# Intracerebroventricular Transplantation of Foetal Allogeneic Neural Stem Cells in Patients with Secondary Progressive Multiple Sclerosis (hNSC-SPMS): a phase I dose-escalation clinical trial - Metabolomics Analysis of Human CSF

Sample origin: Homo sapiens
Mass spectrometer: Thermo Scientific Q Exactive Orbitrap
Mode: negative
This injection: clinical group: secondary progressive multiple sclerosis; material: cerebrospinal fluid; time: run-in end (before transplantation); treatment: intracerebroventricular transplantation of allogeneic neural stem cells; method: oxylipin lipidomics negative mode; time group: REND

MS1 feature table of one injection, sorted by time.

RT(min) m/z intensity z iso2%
3.42 102.955 4.4e4 - -
3.43 433.965 1.5e5 - -
3.43 146.922 1.2e5 - -
3.43 146.982 9.3e4 - -
3.43 353.049 7.5e4 - -
3.43 383.011 6.5e4 - -
3.43 121.039 6.0e4 - -
3.44 222.937 1.2e5 - -
3.44 583.139 1.0e5 - -
3.44 729.179 8.0e4 - -
3.44 242.943 7.9e4 - -
3.44 106.040 7.7e4 - -
3.44 331.954 7.0e4 - -
3.44 497.093 1.9e5 - -
3.44 430.006 1.2e5 - -
3.44 355.987 9.6e4 - -
3.44 409.970 6.2e4 - -
3.44 199.097 5.3e4 - -
3.44 127.086 4.9e4 - -
3.44 161.893 4.5e4 - -
3.44 151.086 3.3e4 - -
3.45 356.030 6.6e4 - -
3.45 297.993 6.2e4 - -
3.45 464.237 4.8e4 - -
3.45 125.034 3.7e4 - -
3.45 180.923 3.0e4 - -
3.45 120.055 1.1e5 - -
3.45 131.070 6.8e4 - -
3.45 147.920 5.0e4 - -
3.45 743.140 4.0e4 - -
3.45 116.920 3.3e4 - -
3.45 179.071 3.1e4 - -
3.45 154.995 2.5e4 - -
3.46 243.160 2.5e5 - -
3.46 114.933 6.9e4 - -
3.46 118.925 5.2e4 - -
3.46 133.040 3.9e4 - -
3.46 153.066 3.9e4 - -
3.46 171.065 3.9e4 - -
3.46 302.985 3.7e4 - -
3.46 431.007 3.7e4 - -
3.46 136.892 3.6e4 - -
3.46 269.151 3.0e4 - -
3.46 160.974 2.9e4 - -
3.46 201.076 2.4e4 - -
3.46 655.160 1.8e5 - -
3.46 382.003 1.7e5 - -
3.46 164.895 4.2e4 - -
3.46 127.039 3.9e4 - -
3.46 124.050 3.8e4 - -
3.46 658.158 3.6e4 - -
3.46 231.932 3.2e4 - -
3.46 299.186 2.8e4 - -
3.46 136.050 2.8e4 - -
3.46 135.055 2.7e4 - -
3.46 152.071 2.3e4 - -
3.47 582.141 1.2e5 - -
3.47 573.109 4.0e4 - -
3.47 156.998 3.4e4 - -
3.47 138.019 2.8e4 - -
3.47 187.941 2.7e4 - -
3.47 139.050 2.6e4 - -
3.47 163.087 2.6e4 - -
3.47 151.039 2.4e4 - -
3.47 182.921 2.3e4 - -
3.47 183.077 2.3e4 - -
3.47 346.054 1.8e5 1 -
3.47 494.110 1.4e5 1 14
3.47 155.082 5.5e4 - -
3.47 118.925 5.0e4 - -
3.47 265.143 4.7e4 - -
3.47 153.102 4.3e4 - -
3.47 396.018 3.7e4 - -
3.47 124.039 2.7e4 - -
3.47 139.015 2.4e4 - -
3.47 216.853 2.4e4 - -
3.47 530.086 2.3e4 - -
3.48 279.908 4.6e4 - -
3.48 144.922 3.7e4 - -
3.48 261.942 3.6e4 - -
3.48 173.030 3.2e4 - -
3.48 392.078 3.0e4 - -
3.48 245.947 2.9e4 - -
3.48 157.050 2.9e4 - -
3.48 304.914 2.6e4 - -
3.48 204.966 2.5e4 - -
3.48 456.181 2.4e4 - -
3.48 102.932 2.2e4 - -
3.48 167.070 2.0e4 - -
3.48 587.978 2.0e4 - -
3.48 132.044 1.9e4 - -
3.48 160.892 7.3e4 - -
3.48 283.192 5.8e4 - -
3.48 132.867 5.4e4 - -
3.48 199.941 4.6e4 - -
3.48 130.982 2.9e4 - -
3.48 127.869 2.8e4 - -
3.48 183.113 2.6e4 - -
3.48 141.055 2.5e4 - -
3.48 101.023 2.3e4 - -
3.48 130.058 2.3e4 - -
3.48 391.074 2.3e4 - -
3.48 183.138 2.3e4 - -
3.48 144.958 2.2e4 - -
3.48 114.018 2.2e4 - -
3.48 112.998 2.2e4 - -
3.48 129.018 2.1e4 - -
3.48 285.126 2.1e4 - -
3.48 281.905 2.0e4 - -
3.49 191.946 3.2e4 - -
3.49 210.950 2.8e4 - -
3.49 148.979 2.5e4 - -
3.49 194.923 2.2e4 - -
3.49 145.061 2.1e4 - -
3.49 434.965 2.0e4 - -
3.50 170.832 3.6e4 - -
3.50 102.932 2.9e4 - -
3.50 119.060 2.8e4 - -
3.50 250.981 2.3e4 - -
3.50 493.069 2.3e4 - -
3.50 241.119 2.2e4 - -
3.50 180.973 9.5e4 - -
3.50 247.170 5.3e4 - -
3.50 118.925 5.0e4 - -
3.50 230.956 2.2e4 - -
3.51 270.207 1.2e5 - -
3.51 187.133 1.1e5 - -
3.51 498.093 7.9e4 - -
3.51 190.928 6.6e4 - -
3.51 374.045 5.0e4 - -
3.51 217.112 4.0e4 - -
3.51 136.893 2.9e4 - -
3.51 375.042 2.6e4 - -
3.51 255.122 2.2e4 - -
3.51 376.951 2.1e4 - -
3.51 357.026 2.0e4 - -
3.51 227.128 4.4e4 - -
3.51 114.935 2.6e4 - -
3.51 204.980 2.1e4 - -
3.51 185.042 2.0e4 - -
3.52 303.989 1.0e5 - -
3.52 178.977 9.3e4 - -
3.52 192.928 5.4e4 - -
3.52 239.903 4.1e4 - -
3.52 102.947 3.8e4 - -
3.52 221.983 3.5e4 - -
3.52 267.072 3.2e4 - -
3.52 443.281 2.4e4 - -
3.52 445.296 2.2e4 - -
3.52 195.113 2.1e4 - -
3.52 227.092 2.0e4 - -
3.52 257.139 2.0e4 - -
3.52 146.922 6.9e4 - -
3.52 571.111 5.3e4 - -
3.52 118.926 4.4e4 - -
3.52 152.978 3.6e4 - -
3.52 143.034 2.2e4 - -
3.52 226.997 2.2e4 - -
3.52 114.074 2.2e4 - -
3.52 257.103 2.0e4 - -
3.52 148.949 1.9e4 - -
3.53 499.090 9.3e4 - -
3.53 224.166 5.6e4 - -
3.53 103.919 3.7e4 - -
3.53 239.949 2.6e4 - -
3.53 209.117 2.6e4 - -
3.53 660.000 2.0e4 - -
3.53 202.939 2.0e4 - -
3.54 145.930 4.8e4 - -
3.54 327.218 2.5e4 - -
3.54 645.131 2.4e4 - -
3.54 267.929 2.2e4 - -
3.54 255.160 4.3e4 - -
3.54 247.963 2.3e4 - -
3.55 146.938 9.3e4 - -
3.55 375.024 6.6e4 - -
3.55 123.901 4.5e4 - -
3.55 249.978 2.9e5 - -
3.55 191.107 4.0e4 - -
3.55 216.124 4.0e4 - -
3.55 207.931 3.5e4 - -
3.55 264.030 3.2e4 - -
3.55 505.093 2.6e4 - -
3.56 515.122 1.3e5 1 -
3.56 431.265 3.4e4 - -
3.56 205.988 2.7e4 - -
3.56 170.081 2.0e4 - -
3.56 211.133 4.0e4 - -
3.56 206.972 3.4e4 - -
3.56 197.118 2.3e4 - -
3.57 459.203 1.1e5 1 -
3.57 161.961 2.2e4 - -
3.58 223.376 2.0e5 - -
3.58 289.937 1.3e5 - -
3.58 195.138 1.1e5 - -
3.58 405.090 3.0e4 - -
3.58 292.995 2.7e4 - -
3.58 339.919 2.3e4 - -
3.58 413.974 2.3e4 - -
3.58 247.982 2.1e4 - -
